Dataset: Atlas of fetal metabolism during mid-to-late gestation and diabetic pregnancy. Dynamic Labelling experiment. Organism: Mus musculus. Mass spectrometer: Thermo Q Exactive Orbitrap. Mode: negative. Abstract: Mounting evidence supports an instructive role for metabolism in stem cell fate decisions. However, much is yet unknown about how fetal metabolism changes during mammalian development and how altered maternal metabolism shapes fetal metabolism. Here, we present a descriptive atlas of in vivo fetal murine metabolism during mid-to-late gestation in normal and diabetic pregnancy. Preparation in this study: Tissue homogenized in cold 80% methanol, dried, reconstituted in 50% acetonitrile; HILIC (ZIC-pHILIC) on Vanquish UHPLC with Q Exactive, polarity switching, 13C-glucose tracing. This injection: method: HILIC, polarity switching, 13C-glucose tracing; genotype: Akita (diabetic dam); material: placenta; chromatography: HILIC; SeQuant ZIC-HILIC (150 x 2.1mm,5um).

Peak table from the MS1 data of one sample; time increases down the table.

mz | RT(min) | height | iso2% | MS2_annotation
865.499 | 1.52 | 1.2e6 | 27 |
283.263 | 1.58 | 3.3e7 | 2 |
303.232 | 1.58 | 1.6e7 | - |
279.232 | 1.58 | 1.2e7 | - |
327.232 | 1.58 | 1.1e7 | - |
281.248 | 1.58 | 1.1e7 | - |
321.173 | 1.58 | 3.3e6 | - |
325.183 | 1.58 | 2.4e6 | 4 |
311.168 | 1.58 | 2.4e6 | - |
485.281 | 1.58 | 2.3e6 | - |
265.147 | 1.58 | 2.2e6 | - |
885.547 | 1.58 | 1.9e6 | - |
94.979 | 1.58 | 1.4e6 | - |
339.199 | 1.58 | 1.3e6 | - |
305.248 | 1.58 | 1.2e6 | - |
269.248 | 1.58 | 1.1e6 | - |
331.263 | 1.58 | 1.1e6 | - |
297.152 | 1.58 | 8.7e5 | - |
834.526 | 1.58 | 7.3e5 | - |
301.216 | 1.58 | 7.1e5 | - |
293.178 | 1.58 | 5.3e5 | - |
465.302 | 1.58 | 4.3e5 | - |
248.079 | 1.58 | 4.1e5 | - |
299.258 | 1.58 | 3.1e5 | - |
817.500 | 1.58 | 2.5e5 | - |
255.232 | 1.63 | 5.6e7 | 1 |
227.201 | 1.63 | 4.0e7 | - |
447.133 | 1.63 | 2.1e6 | - |
199.169 | 1.63 | 1.5e6 | - |
253.216 | 1.63 | 1.1e6 | - |
241.216 | 1.63 | 9.1e5 | - |
746.511 | 1.63 | 7.6e5 | - |
762.505 | 1.63 | 5.3e5 | - |
297.242 | 1.63 | 5.2e5 | - |
790.536 | 1.63 | 5.0e5 | - |
213.185 | 1.63 | 5.0e5 | - |
269.211 | 1.63 | 4.9e5 | - |
185.153 | 1.63 | 4.2e5 | - |
339.227 | 1.63 | 3.8e5 | - |
748.523 | 1.63 | 3.6e5 | - |
271.227 | 1.63 | 3.5e5 | - |
619.286 | 1.69 | 1.8e6 | - |
697.289 | 1.69 | 1.2e6 | - |
171.138 | 1.69 | 1.2e6 | - |
599.318 | 1.69 | 8.4e5 | - |
766.536 | 1.69 | 4.7e5 | - |
722.511 | 1.69 | 4.7e5 | - |
157.122 | 1.74 | 1.1e7 | - |
186.112 | 1.74 | 8.8e6 | - |
143.106 | 1.74 | 4.0e6 | - |
308.295 | 1.74 | 2.1e6 | - |
866.552 | 1.74 | 9.2e5 | - |
498.287 | 1.74 | 6.0e5 | - |
155.106 | 1.74 | 2.8e5 | - |
239.059 | 1.74 | 2.3e5 | - |
572.480 | 1.74 | 2.2e5 | - |
280.263 | 1.78 | 3.9e8 | 2 |
278.248 | 1.78 | 4.7e7 | 5 |
254.248 | 1.78 | 1.9e7 | 1 |
282.279 | 1.78 | 1.1e7 | 2 |
292.227 | 1.78 | 7.1e6 | - |
296.258 | 1.78 | 4.9e6 | - |
294.243 | 1.78 | 2.8e6 | - |
205.159 | 1.78 | 2.5e6 | - |
842.552 | 1.78 | 1.9e6 | - |
170.117 | 1.78 | 1.8e6 | - |
243.170 | 1.78 | 1.3e6 | - |
276.233 | 1.78 | 1.2e6 | - |
242.175 | 1.78 | 1.2e6 | - |
324.253 | 1.78 | 1.1e6 | - |
321.043 | 1.78 | 9.6e5 | - |
361.201 | 1.78 | 9.2e5 | - |
310.237 | 1.78 | 9.1e5 | - |
70.066 | 1.78 | 8.7e5 | - |
312.253 | 1.78 | 8.2e5 | - |
524.276 | 1.78 | 8.2e5 | - |
277.155 | 1.78 | 7.8e5 | - |
500.276 | 1.78 | 6.5e5 | - |
199.006 | 1.78 | 5.2e5 | - |
462.298 | 1.78 | 5.1e5 | - |
210.149 | 1.78 | 5.0e5 | - |
223.027 | 1.78 | 4.7e5 | - |
310.310 | 1.78 | 4.6e5 | - |
308.259 | 1.78 | 4.4e5 | - |
464.313 | 1.78 | 4.1e5 | - |
182.154 | 1.78 | 3.5e5 | - |
226.144 | 1.78 | 3.1e5 | - |
355.166 | 1.78 | 2.4e5 | - |
187.006 | 1.83 | 7.3e6 | - |
480.308 | 1.83 | 1.6e6 | - |
436.282 | 1.83 | 1.6e6 | - |
514.282 | 1.83 | 1.5e6 | - |
818.552 | 1.83 | 1.3e6 | - |
226.216 | 1.83 | 1.2e6 | - |
129.091 | 1.83 | 9.6e5 | - |
452.277 | 1.83 | 9.1e5 | - |
820.567 | 1.83 | 7.1e5 | 19 |
314.269 | 1.83 | 6.8e5 | - |
761.542 | 1.83 | 6.5e5 | - |
198.185 | 1.83 | 5.6e5 | - |
868.567 | 1.83 | 5.6e5 | - |
478.292 | 1.83 | 4.9e5 | - |
792.537 | 1.83 | 3.5e5 | - |
148.951 | 1.83 | 3.2e5 | - |
156.101 | 1.83 | 2.4e5 | - |
894.584 | 1.83 | 2.3e5 | - |
107.049 | 1.83 | 2.2e5 | - |
763.558 | 1.88 | 1.8e6 | 12 |
628.323 | 1.88 | 1.1e6 | - |
229.155 | 1.88 | 9.5e5 | - |
870.584 | 1.88 | 8.5e5 | 25 |
846.583 | 1.88 | 6.9e5 | 22 |
417.154 | 1.88 | 6.5e5 | - |
165.039 | 1.88 | 5.7e5 | - |
313.119 | 1.88 | 4.4e5 | - |
794.552 | 1.88 | 3.3e5 | - |
481.233 | 1.88 | 3.1e5 | - |
616.469 | 1.88 | 2.7e5 | - |
405.263 | 1.88 | 2.2e5 | - |
556.323 | 1.93 | 1.3e7 | 6 |
584.354 | 1.93 | 9.4e6 | 6 |
409.234 | 1.93 | 5.5e6 | - |
437.266 | 1.93 | 3.3e6 | - |
580.323 | 1.93 | 3.0e6 | - |
115.075 | 1.93 | 2.9e6 | - |
129.054 | 1.93 | 2.9e6 | - |
604.323 | 1.93 | 2.7e6 | 13 |
582.339 | 1.93 | 2.3e6 | - |
435.250 | 1.93 | 1.8e6 | - |
433.234 | 1.93 | 1.1e6 | - |
457.234 | 1.93 | 8.0e5 | - |
463.282 | 1.93 | 5.4e5 | - |
459.249 | 1.93 | 4.4e5 | - |
522.354 | 1.93 | 3.9e5 | - |
152.994 | 1.93 | 2.4e5 | - |
407.279 | 1.98 | 2.8e6 | - |
112.984 | 1.98 | 9.8e5 | - |
215.139 | 1.98 | 5.7e5 | - |
267.113 | 1.98 | 2.3e5 | - |
172.990 | 2.03 | 6.5e6 | - |
172.097 | 2.03 | 5.4e6 | - |
135.044 | 2.03 | 2.8e6 | - |
201.123 | 2.03 | 1.8e6 | - |
235.108 | 2.03 | 2.3e5 | - |
178.050 | 2.08 | 4.5e6 | - |
117.054 | 2.08 | 2.8e6 | - |
186.112 | 2.08 | 2.5e6 | - |
192.065 | 2.08 | 1.6e6 | - |
156.065 | 2.08 | 9.1e5 | - |
122.031 | 2.08 | 9.0e5 | - |
134.060 | 2.08 | 5.4e5 | - |
115.039 | 2.08 | 3.3e5 | - |
228.931 | 2.14 | 3.4e5 | - |
162.959 | 2.14 | 2.5e5 | - |
225.160 | 2.20 | 1.1e6 | - |
148.999 | 2.29 | 3.0e5 | - |
134.046 | 2.40 | 3.2e5 | - |
121.039 | 2.68 | 4.0e5 | - |
204.065 | 2.74 | 6.0e5 | - |
212.001 | 2.91 | 4.8e6 | 4 |
166.053 | 2.91 | 3.0e6 | - |
218.102 | 3.02 | 3.7e6 | 1 |
89.023 | 3.02 | 9.4e5 | - |
160.060 | 3.02 | 2.6e5 | 8 |
130.049 | 3.02 | 2.5e5 | - |
166.017 | 3.13 | 1.6e6 | 4 |
92.033 | 3.13 | 1.6e6 | - |
90.026 | 3.18 | 1.3e6 | - |
190.071 | 3.24 | 2.8e5 | 4 |
111.018 | 3.29 | 3.1e6 | - |
181.049 | 3.29 | 2.1e6 | - |
196.027 | 3.29 | 3.0e5 | - |
89.031 | 3.40 | 2.5e5 | - |
89.023 | 3.45 | 2.4e8 | 5 |
92.033 | 3.45 | 6.8e7 | - |
89.023 | 3.56 | 3.0e8 | 4 |
90.026 | 3.56 | 2.3e7 | 2 |
190.051 | 3.56 | 7.0e6 | 3 | C10H8NO3-
193.061 | 3.56 | 6.7e5 | - |
71.012 | 3.56 | 2.7e5 | - |
134.046 | 3.56 | 2.3e5 | - |
187.041 | 3.61 | 1.9e7 | 7 |
186.044 | 3.61 | 4.8e6 | 56 |
89.026 | 3.61 | 2.1e6 | 80 |
189.054 | 3.61 | 1.7e6 | 30 |
87.007 | 3.61 | 1.1e6 | 28 |
89.019 | 3.61 | 5.9e5 | - |
89.027 | 3.61 | 5.0e5 | - |
115.019 | 3.61 | 3.8e5 | - |
90.029 | 3.61 | 2.5e5 | - |
92.033 | 3.66 | 6.9e7 | 1 |
89.026 | 3.66 | 9.3e5 | - |
204.912 | 3.66 | 3.5e5 | - |
103.039 | 3.71 | 9.9e5 | - |
177.032 | 3.71 | 3.7e5 | - |
94.979 | 3.77 | 1.9e6 | - |
116.034 | 3.77 | 2.9e5 | - |
164.070 | 3.82 | 2.0e7 | - |
147.044 | 3.82 | 1.6e6 | - |
152.001 | 3.82 | 1.5e6 | - |
